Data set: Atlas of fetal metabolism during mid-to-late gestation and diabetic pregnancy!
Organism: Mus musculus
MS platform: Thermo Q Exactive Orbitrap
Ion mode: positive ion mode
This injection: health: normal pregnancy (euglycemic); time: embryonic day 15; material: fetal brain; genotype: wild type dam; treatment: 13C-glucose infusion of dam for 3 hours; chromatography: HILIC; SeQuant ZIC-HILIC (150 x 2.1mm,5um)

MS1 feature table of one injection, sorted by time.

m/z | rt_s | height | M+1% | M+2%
492.194 | 326 | 2.9e4 | - | -
244.103 | 326 | 2.9e4 | - | -
113.048 | 326 | 2.6e4 | - | -
435.207 | 326 | 2.2e4 | - | -
112.038 | 326 | 1.7e4 | - | -
212.178 | 329 | 1.2e5 | - | -
356.217 | 329 | 9.9e4 | 19 | -
378.132 | 329 | 5.7e4 | - | -
164.074 | 329 | 4.7e4 | - | -
312.165 | 329 | 3.7e4 | - | -
166.107 | 329 | 3.5e4 | - | -
244.110 | 329 | 3.5e4 | - | -
500.295 | 329 | 2.9e4 | - | -
196.097 | 329 | 2.7e4 | - | -
104.043 | 329 | 2.6e4 | - | -
112.019 | 329 | 2.5e4 | - | -
347.155 | 329 | 2.2e4 | - | -
806.566 | 329 | 1.4e4 | - | -
206.139 | 329 | 1.1e4 | - | -
130.048 | 332 | 2.1e5 | 8 | -
130.102 | 332 | 1.9e5 | - | -
118.101 | 332 | 1.7e5 | - | -
118.082 | 332 | 1.3e5 | - | -
118.083 | 332 | 1.1e5 | - | -
304.149 | 332 | 9.0e4 | - | -
217.068 | 332 | 8.2e4 | - | -
245.076 | 332 | 6.4e4 | - | -
212.053 | 332 | 4.3e4 | - | -
351.175 | 332 | 4.1e4 | - | -
155.010 | 332 | 3.7e4 | - | -
398.166 | 332 | 3.6e4 | - | -
477.161 | 332 | 3.1e4 | - | -
130.094 | 332 | 2.8e4 | - | -
123.055 | 332 | 2.7e4 | - | -
334.175 | 332 | 2.6e4 | - | -
172.037 | 332 | 2.3e4 | - | -
323.162 | 332 | 2.3e4 | - | -
104.060 | 332 | 2.0e4 | - | -
457.187 | 332 | 1.9e4 | - | -
147.047 | 332 | 1.9e4 | - | -
